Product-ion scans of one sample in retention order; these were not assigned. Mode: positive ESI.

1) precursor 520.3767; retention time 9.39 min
m/e|Relative intensity
105.0309|25
109.0642|18
163.0732|58
177.0871|42
178.0965|31
221.1462|26
239.1392|37
323.2943|100
324.2965|39
325.3053|21
378.1883|19
379.2929|28
477.3037|19
506.4573|26

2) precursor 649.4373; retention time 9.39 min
m/e|Relative intensity
107.0841|7
153.0807|10
174.1494|5
261.7083|6
277.1822|7
306.2158|6
337.1007|100
338.1047|29
339.1072|9
365.1255|7
646.4991|8
647.4523|9
647.4889|9
647.5623|7

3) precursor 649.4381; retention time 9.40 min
m/e|Relative intensity
143.0781|3
175.1372|3
231.1918|5
255.2291|4
309.2779|6
337.1021|100
338.1064|23
339.1132|4
340.3824|3
365.1322|3
369.7931|3
646.5205|3
647.4615|4
647.5108|5

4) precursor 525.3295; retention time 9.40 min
m/e|Relative intensity
106.0333|47
139.9092|47
161.1392|43
189.0916|45
232.1238|45
243.9384|43
325.2980|78
383.2529|55
483.3659|43
493.4207|61
506.4477|53
510.4045|47
522.2214|100
522.5886|73

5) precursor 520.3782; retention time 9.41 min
m/e|Relative intensity
105.0323|28
163.0737|100
175.1074|15
177.0886|28
239.1406|16
263.1592|16
265.9579|17
315.1375|14
323.2896|52
324.2939|22
325.3518|15
440.3930|14
477.3088|18
506.4521|15

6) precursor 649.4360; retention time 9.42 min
m/e|Relative intensity
109.0143|4
133.1014|4
283.2558|6
309.1569|5
309.2718|5
324.2911|4
328.3026|4
337.1021|100
338.1040|35
339.1084|4
379.2466|4
645.4700|5
646.5550|5
647.4326|9

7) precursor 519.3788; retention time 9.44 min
m/e|Relative intensity
105.0304|17
109.0621|25
141.1666|17
153.1225|17
177.0878|100
178.0923|41
263.1593|43
279.2282|17
321.1731|20
377.1907|27
378.1853|29
379.2892|20
478.3116|19
517.3845|20

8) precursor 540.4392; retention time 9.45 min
m/e|Relative intensity
99.0411|11
113.0557|16
133.0989|20
151.1099|11
175.1100|16
193.1203|30
194.1253|10
195.1357|12
211.1307|100
212.1340|33
213.1416|9
228.1539|10
493.4022|9
523.4132|8

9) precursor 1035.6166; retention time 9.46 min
m/e|Relative intensity
201.1092|49
224.0740|47
337.1003|45
466.3361|47
549.3362|68
563.3580|55
695.4029|94
709.3932|100
764.4742|94
909.5154|77
910.5002|62
948.9756|45
951.0836|47
1031.6976|70

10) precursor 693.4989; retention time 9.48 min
m/e|Relative intensity
115.1119|35
133.0831|41
167.1066|57
173.1502|59
233.1718|40
255.2290|100
295.1515|36
341.2769|36
353.0823|38
365.1342|86
685.0238|48
689.5002|42
691.4478|41
691.5103|85

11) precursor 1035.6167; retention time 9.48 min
m/e|Relative intensity
112.0472|32
129.0680|44
343.2754|32
495.3000|56
695.3922|39
709.4152|100
711.4097|35
763.4611|44
764.4521|46
909.5175|73
910.5106|46
912.5416|37
1031.6996|54
1032.7053|56

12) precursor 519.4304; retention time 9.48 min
m/e|Relative intensity
98.9817|69
117.0667|36
129.9844|34
141.1655|59
177.0876|100
178.0917|86
239.1335|58
261.1071|36
277.2153|44
321.1839|34
378.1960|61
477.2997|58
517.4340|41
517.4735|59

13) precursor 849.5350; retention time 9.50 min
m/e|Relative intensity
141.1117|56
152.1131|53
175.1260|56
283.2577|64
361.9442|62
365.1299|69
383.1692|53
399.2456|53
509.3094|56
723.4263|100
724.4235|60
725.4460|78
845.6131|67
847.5731|76

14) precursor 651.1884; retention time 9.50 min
m/e|Relative intensity
177.0909|8
195.1023|4
255.2326|4
269.2461|6
295.1566|4
295.1859|5
311.2915|8
323.2931|4
337.1023|100
338.1037|23
339.1065|5
377.1909|5
640.4744|5
649.4631|31

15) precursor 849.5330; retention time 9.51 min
m/e|Relative intensity
132.9845|45
141.1080|51
323.2895|64
437.3110|47
508.7815|47
509.3087|57
577.3563|58
702.4468|58
711.9824|49
723.4319|91
725.4478|100
846.5950|85
847.1371|74
847.1920|64

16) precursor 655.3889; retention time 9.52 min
m/e|Relative intensity
177.0925|37
214.1510|24
289.2770|23
295.2030|24
296.1902|30
309.2728|20
311.2915|24
312.2920|24
313.1571|24
337.1019|100
338.1050|60
339.1046|25
652.5551|23
653.5294|21

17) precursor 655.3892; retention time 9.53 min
m/e|Relative intensity
105.0337|23
125.0966|18
173.1525|36
177.0865|43
178.0970|18
261.1768|17
279.1875|21
295.1891|39
311.2885|29
312.2924|22
337.1029|100
338.1055|46
339.1104|20
365.1315|25

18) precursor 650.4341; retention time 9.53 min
m/e|Relative intensity
105.0305|18
177.0898|62
178.0903|8
277.1742|6
295.1852|12
311.2922|32
312.2988|8
337.1024|100
338.1051|17
377.1931|19
378.1989|6
511.3979|8
633.4367|7
634.4435|7

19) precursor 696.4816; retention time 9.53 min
m/e|Relative intensity
115.1090|15
117.0880|11
159.1350|5
173.1535|14
175.1293|5
231.1920|10
250.1960|5
309.2758|15
347.2799|4
685.0161|12
685.5186|8
693.5316|100
694.0327|76
694.5338|41

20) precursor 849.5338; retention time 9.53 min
m/e|Relative intensity
283.2552|60
293.1958|40
363.2502|47
490.3806|42
509.3073|100
577.3631|60
578.3539|45
598.2810|48
678.4456|44
709.4078|66
723.4269|87
724.4233|60
808.0158|50
846.6108|66

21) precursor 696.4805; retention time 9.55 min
m/e|Relative intensity
115.1093|6
173.1524|15
175.1311|4
231.1936|6
233.1719|4
281.2444|3
298.7351|4
381.1059|4
685.0194|4
686.0262|3
687.9885|5
693.5306|100
694.0310|87
694.5319|55

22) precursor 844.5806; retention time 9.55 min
m/e|Relative intensity
101.0570|31
131.0894|38
203.1614|29
214.1511|35
215.1276|67
251.1833|32
278.2459|42
341.2656|100
342.2693|48
555.3952|45
827.5804|58
828.5881|36
840.6949|36
842.6030|36

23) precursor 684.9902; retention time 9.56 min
m/e|Relative intensity
150.0555|16
151.1095|16
231.1967|17
298.7354|15
337.0992|23
338.1061|15
365.1332|25
366.1340|27
367.1365|16
681.4313|100
681.5644|17
682.4401|78
683.0225|17
683.4376|34

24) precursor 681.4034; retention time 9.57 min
m/e|Relative intensity
115.1110|2
173.1519|2
177.0886|4
178.0959|1
291.1570|2
337.1023|52
337.3069|2
338.1051|9
338.3089|2
339.1071|3
365.1344|100
366.1344|30
367.1401|4
380.2462|2

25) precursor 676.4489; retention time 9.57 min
m/e|Relative intensity
105.0328|7
177.0891|36
178.0919|7
307.2589|5
337.1035|56
337.3075|39
338.1031|8
338.3099|7
365.1333|100
366.1352|11
377.1961|11
378.1941|4
465.3553|7
659.4473|6

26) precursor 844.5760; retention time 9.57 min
m/e|Relative intensity
111.0438|43
129.0531|53
215.1299|21
341.2691|100
366.1389|22
509.3128|22
555.3884|48
556.3924|27
681.6075|21
701.4467|23
723.4232|35
827.5834|62
841.5984|29
842.6801|25

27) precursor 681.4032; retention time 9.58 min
m/e|Relative intensity
173.1538|2
177.0878|3
178.0947|2
233.1730|2
337.1014|52
338.1035|10
339.1097|2
363.2513|2
365.1342|100
366.1373|21
367.1372|4
663.4511|2
678.4608|2
678.5660|2

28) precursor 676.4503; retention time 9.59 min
m/e|Relative intensity
177.0885|27
226.9431|4
283.2598|4
307.2606|4
309.2728|4
337.1020|61
337.3090|24
338.1041|9
338.3055|6
365.1335|100
366.1347|18
377.1906|7
537.4112|5
673.5038|5

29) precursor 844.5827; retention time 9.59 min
m/e|Relative intensity
111.0421|69
129.0533|43
197.1171|25
215.1250|39
255.1899|23
341.2668|100
541.3870|22
555.3820|34
680.6134|45
723.4202|23
827.5880|59
829.5980|27
841.6771|22
842.6556|28

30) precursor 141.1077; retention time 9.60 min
m/e|Relative intensity
98.0704|5
112.0841|23
112.9370|8
113.0849|6
141.1113|100

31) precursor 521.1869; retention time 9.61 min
m/e|Relative intensity
143.1662|49
145.0984|47
197.9694|49
205.0872|53
239.1327|89
243.9354|47
267.1155|53
365.1283|53
366.1586|51
379.2922|91
380.3047|69
503.4574|82
518.1249|49
519.4520|100

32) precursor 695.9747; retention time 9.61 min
m/e|Relative intensity
115.1085|15
173.1520|32
175.1308|11
231.1918|14
233.1701|9
255.2289|26
309.2758|24
381.1133|20
685.0165|14
685.5110|11
693.4037|11
693.5312|100
693.6078|11
694.0323|72

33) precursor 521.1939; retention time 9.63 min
m/e|Relative intensity
98.9836|43
141.1634|21
177.0925|20
185.1321|22
236.2098|24
239.1391|24
283.8955|20
345.1271|21
379.2957|49
393.8376|20
477.2964|21
512.8889|26
519.3989|25
519.4533|100

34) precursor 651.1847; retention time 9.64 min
m/e|Relative intensity
214.1539|4
233.1822|6
309.2827|7
337.1022|100
337.1732|7
338.1061|22
339.1157|4
365.1313|8
377.2306|5
634.5742|4
647.4389|9
648.4600|7
648.5773|5
649.4609|23

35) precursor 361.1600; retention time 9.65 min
m/e|Relative intensity
105.0318|20
106.0360|4
107.9643|2
135.0421|1
163.0736|100
164.0767|14
343.9019|1

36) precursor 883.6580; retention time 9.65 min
m/e|Relative intensity
115.1093|33
157.1290|28
173.1527|40
227.1971|36
323.2914|37
324.2968|25
325.0937|24
363.1782|24
365.1297|100
380.3197|26
418.2080|25
647.4670|24
881.5594|25
881.6489|25

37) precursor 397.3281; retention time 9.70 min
m/e|Relative intensity
91.0517|45
105.0669|82
106.0722|53
107.0857|47
119.0822|47
135.1136|45
143.0805|57
155.0796|49
157.1040|100
173.0988|49
173.1275|49
195.1162|90
223.1582|51
395.3724|82

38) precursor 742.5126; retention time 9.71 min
m/e|Relative intensity
187.0709|18
205.0826|26
215.0692|40
216.1410|35
233.0789|29
251.0895|18
269.1012|100
272.1933|21
308.1445|29
366.1386|18
381.2236|52
553.3661|24
739.5814|18
740.5783|20

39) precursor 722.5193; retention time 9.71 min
m/e|Relative intensity
115.1087|45
223.1344|28
231.1937|37
250.1411|59
283.2597|42
307.2556|43
308.2624|28
337.1024|56
365.1393|40
379.1538|32
381.1118|100
513.8930|32
713.9942|28
720.6292|44

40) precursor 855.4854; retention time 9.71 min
m/e|Relative intensity
105.0318|41
117.0882|44
177.0890|100
233.1722|56
337.2426|32
378.2041|33
479.3340|56
511.3993|33
545.2354|33
713.4979|34
725.5262|31
851.5721|43
852.5800|72
853.6919|38

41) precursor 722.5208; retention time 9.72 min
m/e|Relative intensity
115.1099|30
117.0850|20
173.1519|26
250.1349|19
283.2602|40
308.2439|21
337.1011|25
365.1317|23
381.1082|100
383.1096|20
714.0369|22
714.5311|41
720.6196|44
720.7801|21

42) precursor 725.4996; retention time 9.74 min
m/e|Relative intensity
173.1520|31
231.1950|8
337.1047|21
381.1078|15
677.5085|8
714.0356|11
716.5011|8
717.5289|8
721.3219|9
722.3181|33
722.5514|100
723.0533|100
723.3248|8
723.5536|42

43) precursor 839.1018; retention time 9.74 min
m/e|Relative intensity
101.0969|35
115.1119|72
117.0899|91
118.0928|91
171.0958|37
173.1511|100
175.1310|40
227.1937|64
228.2057|38
273.1981|51
291.0803|40
337.0978|42
541.1172|86
836.5563|45

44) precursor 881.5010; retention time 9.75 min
m/e|Relative intensity
173.1496|59
177.0885|100
309.2770|49
337.1039|57
337.3094|77
365.1337|49
399.1721|55
545.2356|55
666.4678|45
759.4961|48
840.8386|45
847.9214|43
878.5856|52
878.7523|42

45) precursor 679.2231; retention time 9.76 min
m/e|Relative intensity
283.2648|3
337.1015|45
338.1055|8
339.1122|3
361.2284|2
365.1340|100
366.1364|27
367.1425|3
379.2435|2
383.1365|2
663.4486|2
677.4664|2
677.5061|2
677.6020|2

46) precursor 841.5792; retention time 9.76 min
m/e|Relative intensity
173.1508|18
227.1963|14
231.1908|12
232.1954|10
289.2354|13
341.2592|11
365.1312|10
541.1071|13
555.3761|13
621.4377|11
837.6259|11
838.6335|95
839.1349|100
839.6422|75

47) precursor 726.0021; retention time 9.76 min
m/e|Relative intensity
117.0889|13
173.1501|18
231.1917|7
337.1017|11
381.1058|11
382.1131|9
411.3523|9
714.5356|9
722.0566|7
722.3250|7
722.5524|57
723.0477|100
723.5491|63
724.0489|21

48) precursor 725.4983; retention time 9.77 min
m/e|Relative intensity
115.1098|10
117.0893|11
173.1524|24
231.1929|7
233.1708|8
298.7426|8
337.1084|6
381.1070|20
714.0304|14
722.3281|24
722.5514|91
723.0545|100
723.5502|28
723.8635|6

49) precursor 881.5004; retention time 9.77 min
m/e|Relative intensity
105.0325|75
133.0648|48
177.0895|92
228.1849|50
272.1870|54
298.7335|48
311.2042|52
392.1587|60
614.6566|48
724.6165|56
844.5731|48
877.5789|65
878.5913|100
878.6570|75

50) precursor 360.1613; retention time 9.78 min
m/e|Relative intensity
105.0323|27
106.0329|3
123.0416|1
135.0797|1
149.0635|1
158.9636|1
163.0739|100
164.0768|15
226.9522|2
269.8664|1
343.1503|1

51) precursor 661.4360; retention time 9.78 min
m/e|Relative intensity
152.0763|54
173.1539|76
225.0681|60
227.2005|68
286.2553|56
307.1107|58
311.2856|82
365.1356|100
440.2097|56
468.3262|58
577.4686|58
658.6244|54
658.8030|52
659.5247|62

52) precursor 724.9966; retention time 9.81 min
m/e|Relative intensity
115.1094|11
116.1157|5
117.0883|6
173.1502|9
253.0711|5
337.1056|10
365.1293|8
381.1065|19
714.5303|9
721.3184|11
722.3181|17
722.5510|100
722.8589|5
723.0539|85

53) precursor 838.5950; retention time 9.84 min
m/e|Relative intensity
115.1102|51
117.0903|55
173.1529|100
219.1197|42
226.9517|56
231.1913|83
233.1740|42
272.1606|53
346.1633|92
347.1636|68
364.1792|40
365.1370|43
831.0262|38
835.6839|39

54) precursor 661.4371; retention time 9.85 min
m/e|Relative intensity
189.0519|50
207.0621|44
225.0705|79
227.0749|60
233.1626|36
272.1934|40
311.2952|62
365.1325|71
366.1394|57
468.3302|46
472.8199|38
489.3258|42
658.5125|100
659.4891|60

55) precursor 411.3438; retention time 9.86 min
m/e|Relative intensity
133.0647|50
147.0748|89
149.1022|57
161.1316|57
175.0163|50
175.1162|68
179.1753|52
233.1306|52
243.9385|100
251.0339|80
275.2683|70
314.0550|52
353.0016|64
393.3445|80

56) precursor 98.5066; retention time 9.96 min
m/e|Relative intensity
90.0044|100
96.9582|56

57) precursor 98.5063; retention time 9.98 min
m/e|Relative intensity
90.0063|100
90.0273|44

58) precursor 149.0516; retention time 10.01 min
m/e|Relative intensity
97.9650|15
105.0312|100
106.0374|14
106.9895|17
107.9995|14
112.9530|20
113.9598|14
114.9723|14
118.9803|16
123.9584|15
128.9464|33
130.0115|14
130.9631|43
146.9584|15

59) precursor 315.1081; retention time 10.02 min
m/e|Relative intensity
105.0312|20
123.0393|5
149.0578|100
150.0596|8
177.0883|29
178.0929|8
185.9850|5
247.8885|5
248.9026|5
258.9814|5
263.8804|5
281.1750|5
313.1616|5
313.2097|5

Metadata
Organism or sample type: Homo sapiens
Mass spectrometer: maXis
Study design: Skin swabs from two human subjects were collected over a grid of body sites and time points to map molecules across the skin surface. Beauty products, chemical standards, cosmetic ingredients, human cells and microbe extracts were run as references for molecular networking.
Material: skin swab
Project: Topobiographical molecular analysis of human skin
